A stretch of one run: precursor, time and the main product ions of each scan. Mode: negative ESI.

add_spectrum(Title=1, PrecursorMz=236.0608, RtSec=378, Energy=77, peak_mz=[192.1148,154.0585,59.0139,58.0639], i=[8,58,100,7])

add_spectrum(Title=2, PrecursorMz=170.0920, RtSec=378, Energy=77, peak_mz=[170.0922,153.0661,72.0094,45.9560], i=[72,100,67,19])

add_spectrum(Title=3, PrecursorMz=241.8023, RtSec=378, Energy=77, peak_mz=[191.5646,182.0508,178.3171,89.5685,68.0757,61.9884,58.1954], i=[6,6,5,7,6,100,6])

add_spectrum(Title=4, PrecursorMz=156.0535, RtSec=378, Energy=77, peak_mz=[116.4224,87.5375,49.9953,47.9996], i=[5,5,100,9])

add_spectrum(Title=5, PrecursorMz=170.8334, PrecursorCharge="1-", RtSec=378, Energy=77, peak_mz=[170.8335,115.1044], i=[100,1])

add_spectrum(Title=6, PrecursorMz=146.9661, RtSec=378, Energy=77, peak_mz=[61.9885,45.9935], i=[100,5])

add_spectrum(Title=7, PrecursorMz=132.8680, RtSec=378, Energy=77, peak_mz=[132.8681,84.6574,66.7146,64.7864,62.9694,46.8645,42.1170,40.0014], i=[100,3,2,2,2,2,2,2])

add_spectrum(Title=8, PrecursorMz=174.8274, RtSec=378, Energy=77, peak_mz=[174.8286,161.0326,108.0318], i=[100,3,4])

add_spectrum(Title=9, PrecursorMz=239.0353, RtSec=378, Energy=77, peak_mz=[141.0722,79.8786,61.9884,54.9949], i=[4,5,100,5])

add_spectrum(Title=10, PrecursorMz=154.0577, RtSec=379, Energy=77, peak_mz=[154.0579,105.0509,47.9995], i=[5,2,100])

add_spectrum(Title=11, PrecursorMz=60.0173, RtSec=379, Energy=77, peak_mz=[60.0173], i=[100])

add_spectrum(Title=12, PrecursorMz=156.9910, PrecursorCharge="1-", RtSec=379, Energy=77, peak_mz=[141.5116,97.5749,96.3917,59.0139,45.0210], i=[7,9,7,100,8])

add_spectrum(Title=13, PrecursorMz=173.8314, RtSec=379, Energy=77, peak_mz=[173.8320,150.5181,94.9958,54.4612,44.9118,43.6737,43.4104], i=[100,30,34,34,33,30,30])

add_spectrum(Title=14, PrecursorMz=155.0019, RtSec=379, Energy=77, peak_mz=[126.9988,115.0672,80.9236,80.0363,48.9990,47.9995], i=[32,33,30,31,100,46])

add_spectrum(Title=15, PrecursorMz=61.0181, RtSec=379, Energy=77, peak_mz=[61.0182], i=[100])

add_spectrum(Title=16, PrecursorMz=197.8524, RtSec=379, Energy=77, peak_mz=[197.8523,102.9512,61.9884,45.9935], i=[3,1,100,3])

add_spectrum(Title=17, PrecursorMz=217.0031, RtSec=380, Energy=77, peak_mz=[217.0034,174.9927,80.9170,78.9191,59.0139], i=[9,29,35,23,100])

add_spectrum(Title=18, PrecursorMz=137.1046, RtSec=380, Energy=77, peak_mz=[137.1047,55.9338], i=[100,3])

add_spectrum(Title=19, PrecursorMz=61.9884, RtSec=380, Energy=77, peak_mz=[61.9885,45.9935], i=[100,7])

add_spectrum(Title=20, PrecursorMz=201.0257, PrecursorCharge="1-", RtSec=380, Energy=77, peak_mz=[201.0253,157.0361,116.0733,61.9884,59.0139], i=[7,8,1,6,100])

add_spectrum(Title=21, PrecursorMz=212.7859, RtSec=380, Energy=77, peak_mz=[212.7863,102.2903,78.9190,53.9553], i=[24,13,100,13])

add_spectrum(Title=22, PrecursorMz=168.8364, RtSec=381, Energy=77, peak_mz=[168.8365,133.7504,96.3472,85.8375,66.1665,63.3949,60.5240,55.2500,46.8284,41.0092], i=[100,1,1,1,1,1,1,1,1,1])

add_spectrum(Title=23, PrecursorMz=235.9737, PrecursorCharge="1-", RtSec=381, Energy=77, peak_mz=[175.9350,154.0585,60.0782,59.0139], i=[7,43,7,100])

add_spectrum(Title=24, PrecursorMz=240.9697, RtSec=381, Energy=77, peak_mz=[124.9371,61.9885,59.0139], i=[8,10,100])

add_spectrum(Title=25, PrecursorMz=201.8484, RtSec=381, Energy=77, peak_mz=[68.3708,65.7069,61.9884,60.0173,59.0140], i=[6,5,100,9,52])

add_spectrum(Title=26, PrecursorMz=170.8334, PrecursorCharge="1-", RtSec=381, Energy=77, peak_mz=[170.8336,140.8470,79.9768], i=[100,1,1])

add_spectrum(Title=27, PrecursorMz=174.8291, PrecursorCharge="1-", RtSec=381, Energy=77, peak_mz=[174.8286,158.5671,132.5928,117.4082,117.3967,104.8944,66.7445,58.8136,55.9208,53.1396,45.3054], i=[100,3,3,3,3,3,3,3,3,3,4])

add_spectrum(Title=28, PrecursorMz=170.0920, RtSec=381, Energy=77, peak_mz=[170.0921,153.0659,134.0146,84.1174,72.0092], i=[50,100,17,20,25])

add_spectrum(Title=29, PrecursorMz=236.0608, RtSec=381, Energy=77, peak_mz=[191.9849,154.0578,125.0563,78.0227,59.0139], i=[10,47,7,7,100])

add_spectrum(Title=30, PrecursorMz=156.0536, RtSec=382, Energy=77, peak_mz=[153.8079,142.0915,57.9759,49.9954], i=[11,11,17,100])

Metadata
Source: Escherichia coli
Instrument: Thermo Orbitrap Exploris 240
Run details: dose: 4x MIC; time: 2 h; material: bacterial cell pellet; strain: clinical isolate; treatment: 4MIC CZA - 0MIC TGC; sample source: E coli bacteria medium supernatant
Project: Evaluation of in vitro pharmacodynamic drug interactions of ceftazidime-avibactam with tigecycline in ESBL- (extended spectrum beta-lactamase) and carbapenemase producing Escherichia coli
